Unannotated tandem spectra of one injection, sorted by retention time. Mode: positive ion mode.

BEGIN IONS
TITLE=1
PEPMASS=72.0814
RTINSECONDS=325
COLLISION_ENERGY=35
72.081 100
57.058 6
55.055 18
53.039 1
50.908 1
END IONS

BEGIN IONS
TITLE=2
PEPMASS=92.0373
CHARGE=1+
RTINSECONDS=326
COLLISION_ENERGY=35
92.037 15
73.921 8
73.051 8
65.027 27
63.019 9
62.891 9
60.965 9
53.066 8
52.019 100
END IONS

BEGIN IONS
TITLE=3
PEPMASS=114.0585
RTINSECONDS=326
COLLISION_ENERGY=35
104.082 8
86.072 100
72.045 6
END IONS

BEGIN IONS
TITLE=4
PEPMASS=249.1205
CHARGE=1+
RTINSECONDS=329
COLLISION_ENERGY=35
217.261 8
136.048 100
114.066 14
END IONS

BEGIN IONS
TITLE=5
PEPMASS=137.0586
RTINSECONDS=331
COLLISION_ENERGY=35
137.059 100
121.971 11
120.039 3
118.984 6
116.968 2
106.947 3
90.953 3
END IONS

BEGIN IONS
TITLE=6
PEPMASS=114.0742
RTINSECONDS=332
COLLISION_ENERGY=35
104.082 8
86.072 100
72.045 8
END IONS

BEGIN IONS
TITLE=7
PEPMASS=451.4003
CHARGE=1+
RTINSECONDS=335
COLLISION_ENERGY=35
451.398 15
312.938 11
250.926 9
220.087 10
217.249 10
215.236 35
215.223 82
114.066 100
97.110 9
71.073 9
54.013 8
END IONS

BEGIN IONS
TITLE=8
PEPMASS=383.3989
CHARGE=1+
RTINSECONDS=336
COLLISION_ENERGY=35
362.139 18
340.821 17
313.176 37
304.040 18
286.849 15
279.351 16
193.133 100
180.790 15
141.089 14
136.048 17
114.066 22
76.886 18
65.057 17
END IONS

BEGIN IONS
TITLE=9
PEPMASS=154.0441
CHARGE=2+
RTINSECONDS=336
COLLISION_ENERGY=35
218.942 10
203.231 2
201.169 2
178.159 2
154.044 100
126.091 5
109.065 4
103.323 2
102.481 2
96.522 2
88.273 2
83.086 2
81.070 2
80.130 2
73.475 2
73.441 2
67.782 2
67.603 2
64.886 2
59.074 18
58.066 11
52.339 2
END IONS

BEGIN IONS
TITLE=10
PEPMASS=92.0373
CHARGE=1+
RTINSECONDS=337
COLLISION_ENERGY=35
73.882 7
69.099 8
65.027 19
56.910 7
52.019 100
END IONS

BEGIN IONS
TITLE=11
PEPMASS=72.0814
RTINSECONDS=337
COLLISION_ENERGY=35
72.081 100
60.011 1
57.965 1
57.906 1
57.058 5
56.050 1
55.055 16
END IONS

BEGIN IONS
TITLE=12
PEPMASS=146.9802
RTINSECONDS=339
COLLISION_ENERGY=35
146.980 21
123.964 100
64.928 16
END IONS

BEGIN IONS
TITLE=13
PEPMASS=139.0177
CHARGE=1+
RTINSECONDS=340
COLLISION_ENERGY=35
121.040 60
81.045 33
56.966 100
END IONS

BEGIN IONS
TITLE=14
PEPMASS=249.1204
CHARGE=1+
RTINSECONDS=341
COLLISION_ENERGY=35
219.161 8
161.096 5
136.048 100
114.066 14
END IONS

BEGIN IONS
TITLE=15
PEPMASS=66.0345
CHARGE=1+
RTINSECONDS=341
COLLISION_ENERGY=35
66.035 100
62.327 3
59.602 3
55.554 3
54.612 2
54.340 3
53.814 2
52.474 2
END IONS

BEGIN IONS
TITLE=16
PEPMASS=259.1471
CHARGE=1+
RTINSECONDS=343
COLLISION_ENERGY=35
220.081 29
217.159 100
200.192 31
199.148 42
189.091 31
175.112 31
171.116 34
133.101 64
129.026 30
123.974 32
119.947 32
77.081 31
73.963 37
73.944 31
73.928 34
73.098 28
68.057 31
67.992 28
57.071 53
END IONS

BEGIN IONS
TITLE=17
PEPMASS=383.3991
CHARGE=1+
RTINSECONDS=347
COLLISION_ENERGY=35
364.867 19
313.175 30
310.847 16
292.229 14
219.083 77
197.252 15
193.133 100
165.138 14
73.945 14
66.930 16
END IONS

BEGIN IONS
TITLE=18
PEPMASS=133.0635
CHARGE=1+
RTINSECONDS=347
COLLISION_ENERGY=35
133.064 100
64.885 52
END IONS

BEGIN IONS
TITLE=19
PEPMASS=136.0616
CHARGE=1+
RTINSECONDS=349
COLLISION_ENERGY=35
136.062 100
119.035 2
END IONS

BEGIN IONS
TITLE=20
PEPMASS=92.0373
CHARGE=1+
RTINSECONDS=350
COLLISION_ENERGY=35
92.037 9
66.022 7
65.027 19
52.019 100
END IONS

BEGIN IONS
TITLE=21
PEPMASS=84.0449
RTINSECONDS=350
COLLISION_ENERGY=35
84.045 100
56.050 27
END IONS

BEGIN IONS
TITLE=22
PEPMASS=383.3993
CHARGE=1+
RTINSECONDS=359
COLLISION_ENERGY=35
313.175 39
263.984 15
256.148 14
226.923 17
226.911 13
193.134 100
145.086 26
91.981 13
81.877 15
74.982 13
56.056 12
53.961 13
END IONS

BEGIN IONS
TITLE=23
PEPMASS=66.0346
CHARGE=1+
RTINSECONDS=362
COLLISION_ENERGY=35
66.035 100
60.334 3
60.248 4
60.047 3
51.491 3
END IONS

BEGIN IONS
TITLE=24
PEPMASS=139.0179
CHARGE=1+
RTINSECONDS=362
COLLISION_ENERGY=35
121.942 26
121.040 85
111.092 30
111.056 28
94.065 30
56.966 100
END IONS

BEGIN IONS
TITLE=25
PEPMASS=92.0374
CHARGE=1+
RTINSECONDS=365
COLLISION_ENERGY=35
92.037 14
65.027 23
64.906 7
52.019 100
END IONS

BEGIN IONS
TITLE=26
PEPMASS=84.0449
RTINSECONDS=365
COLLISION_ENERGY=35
84.045 100
56.050 28
END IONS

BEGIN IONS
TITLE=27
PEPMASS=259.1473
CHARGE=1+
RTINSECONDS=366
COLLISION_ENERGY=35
231.174 100
217.159 94
216.935 34
213.164 45
199.149 45
185.132 37
174.799 39
171.117 37
133.101 58
122.911 35
90.959 31
73.953 41
73.942 32
73.929 45
73.912 42
57.071 50
END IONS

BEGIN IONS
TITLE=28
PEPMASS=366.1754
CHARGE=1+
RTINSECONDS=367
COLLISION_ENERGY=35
272.215 49
239.214 45
176.019 43
131.070 92
85.029 100
83.981 42
END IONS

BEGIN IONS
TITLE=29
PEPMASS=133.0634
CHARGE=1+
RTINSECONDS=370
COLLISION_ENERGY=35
133.064 100
109.949 84
94.944 96
92.968 85
END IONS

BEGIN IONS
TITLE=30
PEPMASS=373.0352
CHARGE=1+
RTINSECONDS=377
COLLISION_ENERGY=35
373.035 40
320.310 7
312.031 13
289.014 43
271.004 42
216.080 66
204.994 8
201.941 6
186.982 13
175.890 6
147.003 100
135.888 6
127.941 7
93.050 7
54.947 6
END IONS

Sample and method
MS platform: Q Exactive
Preparation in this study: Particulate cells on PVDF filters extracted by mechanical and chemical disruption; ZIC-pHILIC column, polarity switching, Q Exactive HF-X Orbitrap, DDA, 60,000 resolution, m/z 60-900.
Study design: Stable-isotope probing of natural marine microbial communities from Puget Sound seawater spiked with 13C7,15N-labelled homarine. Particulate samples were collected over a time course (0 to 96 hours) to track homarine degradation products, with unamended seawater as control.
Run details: run type: standard; material: standard mix of compounds in water; method: HILIC positive mode DDA; chromatography: HILIC; SeQuant ZIC- pHILIC (150 x 2.1mm,5um)
Data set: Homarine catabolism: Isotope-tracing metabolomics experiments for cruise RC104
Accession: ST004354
